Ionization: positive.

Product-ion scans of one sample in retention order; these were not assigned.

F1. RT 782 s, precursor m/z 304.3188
[91.0549,704]
[95.0833,97]
[181.0634,86]
[207.0086,86]
[212.2381,999]
[219.8759,169]
[225.8886,86]
[230.8705,153]
[275.2024,102]
[279.8787,94]
[284.2993,113]
[285.2050,89]
[285.3085,124]
[287.9026,97]

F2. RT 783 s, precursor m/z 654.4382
[102.0891,107]
[118.0852,117]
[143.0312,192]
[171.0866,165]
[533.3221,147]
[551.3231,145]
[551.3426,145]
[552.3408,147]
[562.3204,135]
[562.3394,115]
[592.3931,524]
[610.4086,999]
[611.4071,687]
[612.4108,197]

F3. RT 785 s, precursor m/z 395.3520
[115.9608,478]
[140.0868,257]
[280.2655,411]
[290.8647,382]
[330.8821,316]
[333.8214,272]
[348.8927,470]
[349.8899,309]
[350.8779,404]
[367.2046,367]
[372.0110,294]
[374.8524,367]
[377.3251,999]
[395.3572,360]

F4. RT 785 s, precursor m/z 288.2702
[106.0847,717]
[106.0936,343]
[116.9715,625]
[210.9232,275]
[212.9222,259]
[226.8940,435]
[227.1978,999]
[227.2112,343]
[235.8988,961]
[238.0819,282]
[238.9803,267]
[253.9023,595]
[255.9113,267]
[263.8916,785]

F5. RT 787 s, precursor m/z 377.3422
[118.0434,716]
[125.1418,533]
[144.0406,516]
[175.0418,566]
[204.9456,865]
[210.9280,849]
[210.9610,516]
[237.1587,999]
[246.0941,549]
[264.9153,566]
[267.8936,516]
[305.0283,533]
[351.8295,732]
[355.8379,982]

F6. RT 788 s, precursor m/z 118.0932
[94.0323,999]
[102.0537,864]
[102.9495,837]
[102.9573,729]
[115.9613,729]

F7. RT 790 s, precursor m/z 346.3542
[136.0587,38]
[282.8878,44]
[283.8829,31]
[292.2895,56]
[292.3012,70]
[293.2843,82]
[298.3110,107]
[298.3315,32]
[310.3105,760]
[311.2980,38]
[311.3158,119]
[328.3208,999]
[328.3630,35]
[329.3204,151]

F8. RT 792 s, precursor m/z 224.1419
[83.0862,118]
[91.0552,570]
[93.0721,999]
[119.0453,429]
[121.0657,621]
[121.0772,338]
[133.9729,122]
[149.1112,122]
[155.9759,232]
[157.9783,126]
[165.0532,877]
[177.0852,126]
[178.1201,220]
[200.9634,130]

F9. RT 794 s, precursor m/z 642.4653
[127.0369,46]
[140.0672,50]
[185.1020,125]
[186.1062,251]
[187.1082,53]
[230.0951,999]
[231.0942,104]
[232.0911,46]
[325.9099,37]
[337.2674,93]
[338.2788,42]
[520.7167,51]
[598.4426,60]
[640.3379,38]

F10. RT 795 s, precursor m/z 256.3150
[76.9319,207]
[115.9640,254]
[118.9576,120]
[133.9741,147]
[210.9234,164]
[228.8923,230]
[231.8986,164]
[233.8989,381]
[233.9358,144]
[234.9109,127]
[246.0135,137]
[249.8547,124]
[251.9118,999]
[251.9441,190]

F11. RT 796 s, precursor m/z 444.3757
[98.9811,470]
[103.0396,485]
[118.9676,470]
[131.0006,705]
[139.9039,500]
[185.0920,485]
[292.8249,485]
[299.1377,470]
[306.8464,485]
[336.8220,544]
[380.8379,676]
[384.9266,485]
[397.3140,999]
[444.3743,485]

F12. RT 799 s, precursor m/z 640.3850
[122.0648,540]
[140.0722,513]
[186.1057,304]
[188.0942,972]
[230.0966,493]
[276.0554,277]
[337.2727,999]
[354.8205,256]
[446.5099,290]
[556.3016,304]
[604.3229,547]
[605.3331,324]
[622.3245,371]
[622.3593,297]

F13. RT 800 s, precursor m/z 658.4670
[118.0852,65]
[143.0266,90]
[184.0896,245]
[185.0981,85]
[201.0922,276]
[202.1013,626]
[202.1257,74]
[202.1336,58]
[246.0916,999]
[247.0867,78]
[248.0892,80]
[596.4295,79]
[614.4339,136]
[615.4293,44]

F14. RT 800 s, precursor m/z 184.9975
[84.9624,201]
[104.9544,160]
[114.9546,289]
[116.9521,198]
[116.9730,999]
[117.9812,160]
[118.9676,154]
[132.9683,207]
[133.9733,443]
[134.9605,170]
[135.9675,170]
[148.9615,899]
[161.9699,245]
[179.9806,151]

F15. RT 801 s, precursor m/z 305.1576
[81.0353,23]
[107.0130,43]
[109.0290,114]
[137.0231,65]
[149.0203,45]
[165.0179,198]
[166.0195,31]
[193.0128,999]
[194.0175,105]
[211.0251,212]
[211.0426,50]

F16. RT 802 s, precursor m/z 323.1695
[81.0336,69]
[109.0283,235]
[119.0117,20]
[137.0249,121]
[165.0180,243]
[166.0206,20]
[193.0129,999]
[194.0218,58]
[211.0226,224]
[212.0296,39]
[305.1380,654]
[305.1657,67]
[306.1395,117]

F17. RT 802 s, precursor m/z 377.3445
[114.9688,169]
[117.0684,140]
[141.0697,226]
[142.0779,543]
[157.1005,999]
[159.1215,674]
[207.0394,140]
[242.9463,210]
[254.9791,152]
[279.2297,206]
[283.0048,255]
[291.0124,160]
[307.0564,201]
[320.1595,152]

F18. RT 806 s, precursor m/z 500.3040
[163.1554,317]
[209.9195,307]
[240.9616,346]
[314.8025,317]
[353.3802,355]
[358.7066,326]
[378.7991,576]
[385.7530,403]
[394.1249,999]
[394.1425,403]
[414.1264,471]
[430.7843,336]
[439.8423,317]
[457.2241,519]

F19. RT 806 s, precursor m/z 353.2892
[78.0143,276]
[95.0848,234]
[100.9925,227]
[131.0862,420]
[190.1094,248]
[200.8844,248]
[217.8886,310]
[219.8840,351]
[243.2041,413]
[253.9061,289]
[261.2163,847]
[286.8828,999]
[309.8894,269]
[334.2331,386]

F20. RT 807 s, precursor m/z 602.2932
[104.1069,253]
[184.0683,129]
[240.0962,133]
[262.9431,142]
[268.0061,999]
[269.0007,164]
[283.9950,245]
[322.0132,500]
[324.0239,113]
[534.1572,150]
[535.7942,107]
[584.2389,522]
[585.2499,162]
[586.2376,142]

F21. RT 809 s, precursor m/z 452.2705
[118.0892,73]
[184.0730,999]
[187.0716,77]
[297.0083,79]
[333.1376,85]
[336.8163,73]
[350.8237,104]
[382.8270,73]
[386.2628,117]
[388.8155,85]
[391.8503,79]
[411.8348,94]
[438.0782,75]
[446.1505,131]

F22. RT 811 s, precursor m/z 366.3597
[81.0665,48]
[93.0625,41]
[93.0697,36]
[95.0809,91]
[123.1190,24]
[211.9316,40]
[291.8733,38]
[307.2635,999]
[307.2943,32]
[307.3102,41]
[307.3214,57]
[308.2647,325]
[309.2699,64]
[313.0151,32]

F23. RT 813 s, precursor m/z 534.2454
[80.0529,128]
[153.0114,139]
[184.0783,131]
[215.9529,139]
[246.9498,210]
[247.2506,146]
[345.1068,139]
[463.0640,165]
[471.1524,169]
[473.1620,999]
[474.1610,244]
[475.1325,176]
[475.1520,447]
[523.0105,165]

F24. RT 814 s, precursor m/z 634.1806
[184.0721,256]
[208.9314,196]
[262.9428,148]
[268.0032,394]
[283.9990,236]
[322.0137,177]
[322.0330,107]
[337.2712,101]
[520.3364,270]
[582.2336,101]
[584.2432,999]
[585.2478,160]
[602.2346,177]
[602.2530,614]

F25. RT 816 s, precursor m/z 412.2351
[86.0991,100]
[98.9833,98]
[104.1075,368]
[124.9988,205]
[163.0772,73]
[184.0737,999]
[240.9640,86]
[251.9109,77]
[258.1112,96]
[270.1685,101]
[324.8183,73]
[329.8139,86]
[384.8080,100]
[412.2369,122]

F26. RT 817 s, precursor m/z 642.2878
[146.9729,629]
[157.0618,370]
[230.0954,393]
[235.0986,415]
[305.9847,999]
[313.2742,393]
[337.2733,707]
[388.7805,370]
[406.2129,426]
[413.2731,662]
[481.2216,393]
[502.3267,528]
[514.3642,471]
[623.2462,415]

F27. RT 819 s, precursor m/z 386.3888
[109.1020,377]
[187.0591,215]
[252.2692,371]
[259.1712,239]
[277.2140,790]
[282.2769,682]
[284.9397,257]
[300.2899,999]
[309.8426,233]
[339.0986,239]
[351.2453,383]
[351.2595,395]
[362.8200,245]
[369.3436,221]

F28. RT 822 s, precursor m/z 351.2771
[103.0733,487]
[118.0859,160]
[134.9741,171]
[140.0669,160]
[219.8861,202]
[235.9185,181]
[244.8918,217]
[265.9304,166]
[269.0073,212]
[285.8807,248]
[286.8857,999]
[288.8824,383]
[316.1838,176]
[328.8825,285]

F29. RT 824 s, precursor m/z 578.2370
[230.9332,121]
[264.9588,107]
[337.2597,111]
[337.2737,458]
[337.3015,127]
[337.3063,174]
[471.1649,195]
[472.1551,156]
[473.1610,999]
[473.2405,115]
[474.1657,285]
[475.1517,412]
[475.1835,100]
[512.1804,106]

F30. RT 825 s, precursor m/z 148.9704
[75.9273,92]
[79.9448,101]
[87.9441,210]
[106.9056,160]
[111.0121,134]
[121.0403,353]
[123.9653,999]
[130.9303,243]
[138.1494,101]

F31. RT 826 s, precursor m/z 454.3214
[142.0275,24]
[155.0132,24]
[216.0668,61]
[239.2367,26]
[269.1752,38]
[282.2751,67]
[313.2743,999]
[313.3133,50]
[314.2783,102]
[314.3140,24]
[315.2801,22]
[393.2392,100]
[436.2802,112]
[454.3200,32]

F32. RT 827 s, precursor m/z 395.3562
[115.9624,639]
[116.9729,345]
[125.1330,320]
[133.9741,365]
[145.1034,270]
[232.8925,275]
[271.2362,290]
[330.8280,385]
[333.8577,330]
[347.8841,485]
[349.8413,490]
[351.8380,999]
[354.8292,355]
[367.1968,400]

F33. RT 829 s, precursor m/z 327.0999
[152.0604,519]
[215.0220,187]
[228.8958,256]
[230.8901,310]
[233.0374,527]
[238.8795,400]
[238.8837,353]
[261.8965,627]
[263.8896,602]
[279.9046,999]
[280.9037,260]
[280.9085,238]
[281.9013,538]
[283.8855,195]

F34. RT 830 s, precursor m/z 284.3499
[116.9714,258]
[210.8804,184]
[226.8941,187]
[228.8930,500]
[229.8973,192]
[233.9004,999]
[234.9048,212]
[238.8757,367]
[251.9103,772]
[256.8849,350]
[256.8966,255]
[259.8962,227]
[261.8931,941]
[279.9101,571]

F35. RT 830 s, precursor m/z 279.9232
[95.0836,325]
[149.0214,999]
[173.0525,192]
[177.9772,130]
[201.0437,140]
[219.0544,636]
[219.0687,202]
[220.0565,195]
[226.8882,133]
[229.8958,192]
[229.9061,164]
[249.9184,205]
[253.9083,161]
[258.8950,202]

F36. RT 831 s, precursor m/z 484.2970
[88.0360,137]
[127.0861,129]
[155.0092,311]
[220.8621,122]
[299.2616,999]
[299.2887,171]
[300.2508,194]
[302.8254,190]
[309.0653,171]
[321.8255,156]
[371.1552,125]
[379.2360,292]
[387.2186,125]
[463.7824,129]

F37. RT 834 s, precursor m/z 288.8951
[113.0602,315]
[118.9659,504]
[235.8938,450]
[236.9019,531]
[240.8745,333]
[249.9122,450]
[253.9078,612]
[258.8781,405]
[258.8932,657]
[263.8812,522]
[263.8922,486]
[264.9787,504]
[268.8734,387]
[281.9045,999]

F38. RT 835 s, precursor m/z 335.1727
[169.8833,165]
[201.8726,221]
[202.9002,176]
[218.8902,187]
[228.8752,254]
[248.9022,168]
[268.8893,161]
[286.8771,180]
[288.8851,999]
[288.9158,191]
[290.8835,382]
[293.9288,191]
[309.9591,176]
[330.9248,165]

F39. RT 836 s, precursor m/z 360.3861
[84.9595,472]
[94.9385,486]
[117.9512,999]
[117.9590,777]
[119.9582,666]
[137.9462,472]
[137.9695,458]
[163.0761,735]
[255.9015,541]
[277.9071,652]
[286.9294,513]
[327.8361,541]
[346.8267,569]
[348.8312,833]

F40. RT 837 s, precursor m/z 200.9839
[116.9682,427]
[116.9749,436]
[132.9454,254]
[132.9674,763]
[132.9913,490]
[133.9751,999]
[133.9906,454]
[134.9812,263]
[141.9300,254]
[148.9644,436]
[159.9411,254]
[177.9540,281]
[177.9785,263]
[199.1252,281]

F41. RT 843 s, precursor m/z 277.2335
[97.0624,147]
[133.9765,165]
[149.0252,369]
[151.1145,190]
[153.9749,226]
[173.0496,211]
[179.1413,136]
[211.8802,140]
[219.0589,999]
[229.9126,136]
[251.9054,229]
[253.9055,276]
[254.9087,154]
[269.9332,172]

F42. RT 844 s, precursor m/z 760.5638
[149.1303,47]
[175.1498,49]
[184.0719,252]
[263.2374,64]
[313.2813,53]
[327.0476,80]
[350.2635,95]
[573.4906,49]
[574.4784,46]
[575.4984,999]
[575.5787,79]
[576.5034,671]
[577.5089,101]
[758.5659,61]

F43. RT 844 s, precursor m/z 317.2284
[139.9878,703]
[213.8860,395]
[216.9619,506]
[228.8994,617]
[233.9032,864]
[240.9200,444]
[250.9035,407]
[251.9099,481]
[252.9053,999]
[268.9281,642]
[271.8729,568]
[271.9207,493]
[273.8749,395]
[315.3514,382]

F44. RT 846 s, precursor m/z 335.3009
[89.0602,211]
[209.9090,129]
[218.8782,180]
[219.8813,217]
[230.8776,186]
[230.8888,199]
[232.8706,145]
[251.9123,161]
[286.8852,567]
[288.8779,999]
[288.8937,161]
[288.9124,221]
[290.8739,161]
[290.8883,145]

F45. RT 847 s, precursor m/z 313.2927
[111.0879,407]
[151.9378,434]
[168.0566,420]
[204.8667,473]
[217.1874,420]
[230.8856,420]
[235.8644,447]
[247.9674,683]
[250.0482,420]
[254.9155,434]
[269.8767,565]
[269.9209,552]
[288.8787,565]
[290.8726,999]

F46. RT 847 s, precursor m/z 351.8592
[89.0618,626]
[107.0741,403]
[133.0846,902]
[150.9563,365]
[153.0285,246]
[163.0752,246]
[184.8847,320]
[195.1215,656]
[218.8951,410]
[250.8671,268]
[268.9180,425]
[286.8693,261]
[286.8855,388]
[288.8828,999]

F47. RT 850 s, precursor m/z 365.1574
[116.9657,378]
[165.9990,344]
[204.0043,355]
[219.8708,411]
[219.8840,522]
[219.9757,511]
[235.9090,400]
[252.9007,344]
[277.9407,355]
[289.8409,378]
[320.8397,477]
[322.8205,622]
[322.9114,389]
[348.8304,999]

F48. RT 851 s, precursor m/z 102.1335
[76.9350,229]
[80.9319,220]
[96.9417,156]
[98.0982,128]
[102.1318,999]

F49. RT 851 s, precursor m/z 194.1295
[90.0438,65]
[105.0699,198]
[106.0778,74]
[107.0492,315]
[108.0530,87]
[118.9679,141]
[133.0631,209]
[133.0814,76]
[135.0457,999]
[136.0500,132]
[176.0660,78]
[185.9740,72]
[192.1389,63]
[194.1289,91]

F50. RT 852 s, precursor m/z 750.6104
[118.0992,666]
[140.0667,999]
[167.0994,749]
[191.0074,666]
[204.1749,833]
[255.9602,687]
[257.9011,687]
[278.9165,707]
[287.0824,666]
[297.0813,853]
[405.2446,707]
[408.7777,791]
[578.5754,666]
[656.6005,812]

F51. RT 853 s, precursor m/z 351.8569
[103.0744,990]
[105.0696,299]
[140.9833,290]
[148.9822,273]
[184.1830,316]
[207.0977,341]
[234.0130,307]
[254.9008,316]
[286.8848,999]
[288.8793,700]
[311.8732,290]
[311.8981,367]
[329.8237,290]
[349.8975,384]

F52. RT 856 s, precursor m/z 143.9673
[84.9397,141]
[93.9551,176]
[94.9445,106]
[102.9572,153]
[104.9504,123]
[115.0547,135]
[116.0454,88]
[116.9731,270]
[117.9662,118]
[117.9861,153]
[118.9653,447]
[118.9826,100]
[121.9652,999]
[128.9619,170]

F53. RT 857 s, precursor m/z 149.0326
[105.9564,376]
[106.9103,376]
[115.9629,420]
[116.9723,232]
[116.9872,304]
[118.9709,391]
[121.0275,898]
[121.0377,753]
[121.0470,449]
[123.9627,999]
[132.1083,420]
[132.1171,463]
[133.0796,376]
[135.0737,420]

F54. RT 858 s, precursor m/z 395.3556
[115.9686,490]
[117.9579,220]
[133.9756,775]
[195.1277,243]
[228.8848,257]
[229.1583,252]
[347.8923,380]
[348.7822,252]
[349.8876,467]
[351.8383,999]
[351.8868,243]
[355.8490,257]
[367.2036,234]
[377.3275,280]

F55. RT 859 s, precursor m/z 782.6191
[86.0965,32]
[184.0738,999]
[185.0715,25]
[207.9983,44]
[599.4951,88]
[600.5223,21]

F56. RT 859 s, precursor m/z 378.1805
[81.0683,213]
[129.0203,337]
[141.0705,313]
[185.0723,278]
[185.0817,999]
[186.0829,290]
[194.8893,355]
[212.1076,213]
[229.0864,219]
[247.1230,242]
[253.1941,254]
[288.8878,213]
[322.8081,355]
[369.8527,236]

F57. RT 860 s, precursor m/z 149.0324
[93.0332,44]
[98.0363,28]
[111.0456,95]
[121.0283,999]
[122.0300,99]
[122.0450,56]
[123.9643,34]

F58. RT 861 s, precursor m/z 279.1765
[121.0287,119]
[121.0373,45]
[149.0238,999]
[150.0266,120]
[167.0339,56]

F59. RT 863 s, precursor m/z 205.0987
[107.0481,55]
[116.9715,85]
[118.9702,69]
[121.0322,88]
[121.0422,107]
[132.9658,69]
[133.9736,181]
[135.9699,174]
[149.0222,999]
[149.0398,201]
[150.0291,129]
[151.9823,88]
[153.9787,189]
[172.9800,60]

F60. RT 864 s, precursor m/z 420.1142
[253.0310,509]
[253.9881,422]
[291.0891,279]
[295.0846,298]
[305.9677,366]
[310.0534,999]
[311.0572,292]
[312.8264,354]
[320.8282,310]
[326.2459,242]
[334.0658,267]
[371.8391,267]
[377.0965,273]
[399.0986,428]

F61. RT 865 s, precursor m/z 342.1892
[109.0483,169]
[116.9745,476]
[151.9830,164]
[169.1658,169]
[179.0015,190]
[191.8886,169]
[217.8851,164]
[225.0932,169]
[263.1517,169]
[277.8897,185]
[279.9068,190]
[300.9009,185]
[301.1451,999]
[340.3949,233]

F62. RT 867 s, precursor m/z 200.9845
[116.9773,235]
[117.9313,138]
[132.1418,142]
[132.9758,199]
[133.9740,999]
[133.9959,118]
[148.9557,179]
[148.9622,195]
[151.9812,122]
[156.9985,126]
[159.0807,118]
[167.9840,235]
[180.0328,134]
[187.9625,122]

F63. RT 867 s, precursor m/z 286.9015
[116.9716,438]
[150.9582,314]
[210.8841,374]
[228.8979,669]
[233.8959,501]
[235.8990,816]
[251.9115,999]
[253.9061,708]
[258.8842,310]
[261.8941,832]
[261.9088,557]
[279.9052,812]
[281.9030,338]
[285.3361,398]

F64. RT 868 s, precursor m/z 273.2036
[111.0831,147]
[117.0899,147]
[131.0863,160]
[135.9701,137]
[157.0582,289]
[183.1178,358]
[211.8891,165]
[212.1633,142]
[212.8864,142]
[226.1371,142]
[251.9078,458]
[252.9025,147]
[255.1763,999]
[265.9313,220]

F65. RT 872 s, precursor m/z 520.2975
[184.0736,383]
[207.9968,278]
[208.0075,228]
[219.8699,383]
[297.9533,302]
[308.0649,222]
[313.2701,703]
[433.2268,999]
[433.2483,611]
[493.8221,265]
[493.8415,364]
[502.2546,284]
[503.2951,315]
[518.1589,302]

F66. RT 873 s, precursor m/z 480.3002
[191.1064,123]
[241.0032,109]
[269.0173,97]
[283.1743,244]
[295.2503,97]
[310.3112,159]
[341.3013,999]
[341.3394,223]
[342.3090,162]
[362.8267,100]
[395.9457,103]
[421.2754,323]
[464.3168,194]
[464.3244,197]

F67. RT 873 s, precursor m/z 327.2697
[116.9748,259]
[210.8864,242]
[228.8971,586]
[230.8939,225]
[251.9121,242]
[253.9031,218]
[261.8954,999]
[262.8941,215]
[263.8841,201]
[278.9069,208]
[279.9073,845]
[281.9037,409]
[293.2430,242]
[325.2957,181]

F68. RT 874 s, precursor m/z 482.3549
[198.0503,51]
[227.2031,63]
[283.1663,51]
[283.1799,77]
[308.8023,52]
[310.3121,211]
[321.8050,58]
[323.8352,54]
[341.3008,999]
[342.3027,161]
[388.7370,50]
[421.2549,55]
[421.2742,157]
[464.3056,169]

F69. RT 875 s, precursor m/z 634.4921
[89.0599,381]
[177.1105,611]
[178.1297,254]
[221.1420,246]
[239.1673,262]
[247.2023,357]
[325.0481,262]
[339.9025,262]
[490.8941,254]
[516.7277,262]
[548.1694,254]
[572.9114,270]
[617.4156,872]
[617.4344,999]

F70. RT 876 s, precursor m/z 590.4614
[121.0641,229]
[149.0264,277]
[247.2035,391]
[267.1989,142]
[301.1360,484]
[313.2682,142]
[315.1557,374]
[316.1610,235]
[317.2026,221]
[447.2579,229]
[573.3976,999]
[574.3964,176]
[574.4222,147]
[590.4581,311]

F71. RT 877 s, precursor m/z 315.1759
[140.0668,254]
[217.0859,237]
[227.1488,254]
[233.9034,761]
[242.1905,246]
[245.0793,262]
[251.8573,278]
[252.9104,237]
[253.9022,516]
[256.2395,237]
[259.0923,237]
[269.9169,999]
[313.1586,270]
[313.3835,246]

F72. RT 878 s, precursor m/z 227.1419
[93.0725,283]
[95.0870,251]
[114.9573,438]
[116.9641,491]
[116.9738,999]
[116.9843,331]
[117.9574,283]
[118.9679,278]
[132.9701,358]
[148.9593,374]
[150.9572,331]
[161.9707,374]
[163.9659,406]
[181.9801,299]

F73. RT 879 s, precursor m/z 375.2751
[115.0551,958]
[129.0663,708]
[162.9110,666]
[167.8807,728]
[182.9551,645]
[197.1127,687]
[223.1087,645]
[247.1494,749]
[262.9530,708]
[288.9685,728]
[310.8943,874]
[328.2658,999]
[333.7945,645]
[351.8318,832]

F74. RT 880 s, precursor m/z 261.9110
[118.9665,261]
[148.9592,447]
[151.9869,335]
[190.1579,236]
[209.8984,310]
[211.8938,999]
[219.8826,236]
[228.8955,304]
[230.8902,304]
[233.8963,310]
[238.8792,304]
[251.9106,434]
[255.9064,242]
[256.8813,261]

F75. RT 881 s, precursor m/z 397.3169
[89.0616,217]
[115.9667,355]
[118.0942,167]
[121.0655,146]
[133.9740,180]
[151.1218,150]
[180.9748,142]
[210.8787,142]
[319.0811,142]
[328.8188,309]
[333.8254,280]
[349.8859,205]
[351.8342,999]
[352.8336,155]

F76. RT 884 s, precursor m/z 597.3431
[93.0691,50]
[95.0847,66]
[149.1326,62]
[156.0439,64]
[217.0385,40]
[268.9419,39]
[337.2748,999]
[338.2738,246]
[397.0949,49]
[415.2581,84]
[420.1182,39]
[503.1081,49]
[508.1231,50]
[584.6263,43]

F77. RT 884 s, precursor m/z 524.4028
[104.1070,411]
[125.0001,127]
[184.0739,999]
[193.1396,67]
[319.8007,73]
[337.2771,75]
[385.1908,77]
[399.0237,88]
[495.8581,80]
[496.8270,72]
[496.8625,83]
[521.6901,78]
[522.5622,70]
[522.5963,862]

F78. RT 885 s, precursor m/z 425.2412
[102.0660,125]
[143.0923,118]
[215.1280,122]
[232.0594,111]
[239.1493,999]
[281.1400,167]
[351.8250,115]
[355.8394,184]
[365.1892,463]
[365.2019,330]
[366.1959,209]
[369.1449,153]
[408.0444,111]
[423.2010,251]

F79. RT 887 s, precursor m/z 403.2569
[103.0365,153]
[129.0159,454]
[144.0957,171]
[157.0114,220]
[185.0801,999]
[185.0935,625]
[186.0853,432]
[204.9164,185]
[249.8909,162]
[259.1520,194]
[287.2406,162]
[374.8317,158]
[376.9194,162]
[387.2396,288]

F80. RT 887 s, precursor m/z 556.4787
[89.0617,76]
[107.0528,41]
[133.9853,40]
[177.1139,104]
[221.1326,85]
[276.2588,42]
[319.9951,41]
[327.2064,62]
[360.0298,45]
[371.2238,999]
[371.2550,84]
[372.2330,118]
[500.7598,46]
[539.4078,46]

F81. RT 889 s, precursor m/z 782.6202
[124.9974,22]
[184.0731,999]
[185.0766,63]
[207.9979,43]
[599.5042,79]

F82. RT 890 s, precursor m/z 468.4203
[184.0666,64]
[195.1225,175]
[226.1532,68]
[234.0434,105]
[267.1449,64]
[283.1772,999]
[284.1836,144]
[285.1946,80]
[299.3441,74]
[315.1148,68]
[326.2504,101]
[365.9065,70]
[452.3596,74]
[466.3805,74]

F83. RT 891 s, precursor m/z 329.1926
[118.0809,326]
[118.9667,642]
[146.0205,367]
[155.1453,367]
[165.1618,377]
[179.1404,367]
[179.1527,387]
[227.1442,612]
[235.9348,357]
[263.8925,418]
[281.9465,377]
[282.3159,357]
[327.2510,489]
[329.1946,999]

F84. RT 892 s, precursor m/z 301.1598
[111.1202,999]
[113.0602,307]
[116.9673,207]
[133.0725,189]
[155.0824,201]
[171.9707,189]
[224.0631,195]
[233.8965,219]
[235.9211,307]
[252.9084,307]
[253.9046,201]
[264.2355,207]
[283.1744,378]
[283.2659,414]

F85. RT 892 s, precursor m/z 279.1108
[121.0276,126]
[121.0361,96]
[149.0229,999]
[150.0258,103]
[150.0421,66]
[153.0737,51]
[167.0380,63]
[171.0373,38]
[173.0499,139]
[177.9826,60]
[201.0455,155]
[217.1242,36]
[219.0602,140]
[219.0752,60]

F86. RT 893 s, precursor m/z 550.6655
[118.0842,90]
[122.0613,83]
[161.9979,83]
[178.1264,102]
[184.0716,163]
[265.1497,154]
[296.3350,105]
[298.3444,999]
[299.3509,210]
[310.9365,127]
[332.9587,90]
[409.1584,117]
[508.5513,83]
[550.6691,717]

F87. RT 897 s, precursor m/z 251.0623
[77.0384,193]
[101.0601,174]
[147.9470,217]
[152.0603,560]
[153.0708,999]
[154.0709,271]
[175.0235,187]
[193.0906,181]
[196.9551,319]
[196.9642,475]
[204.0786,169]
[233.0320,542]
[249.1497,223]
[251.0660,554]

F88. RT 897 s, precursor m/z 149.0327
[75.9246,115]
[86.9449,84]
[93.0403,88]
[94.0664,100]
[94.9012,96]
[106.0557,103]
[108.0450,103]
[108.9012,84]
[112.0467,88]
[121.0276,283]
[123.9638,999]
[132.1100,130]
[133.0777,218]
[134.0916,88]

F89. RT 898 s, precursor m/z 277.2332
[121.0285,87]
[128.0611,57]
[131.0866,54]
[135.1170,143]
[149.0233,999]
[150.0266,71]
[161.1314,57]
[167.0334,108]
[173.0516,67]
[179.1367,59]
[201.0443,186]
[219.0589,293]
[220.0567,52]
[221.1534,63]

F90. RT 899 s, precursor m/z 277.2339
[93.0689,54]
[113.0364,46]
[121.0302,61]
[121.0399,129]
[123.1165,52]
[128.0622,60]
[149.0219,999]
[150.0274,50]
[151.1113,45]
[167.0327,107]
[173.0494,38]
[201.0463,42]
[219.0580,176]
[219.0857,77]

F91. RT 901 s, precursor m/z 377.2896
[89.0573,199]
[116.0750,193]
[133.0937,235]
[145.1218,289]
[195.1252,349]
[231.9101,247]
[250.0240,205]
[251.0464,999]
[279.0877,289]
[303.0742,193]
[327.0410,217]
[341.2924,223]
[363.3153,187]
[375.2480,337]
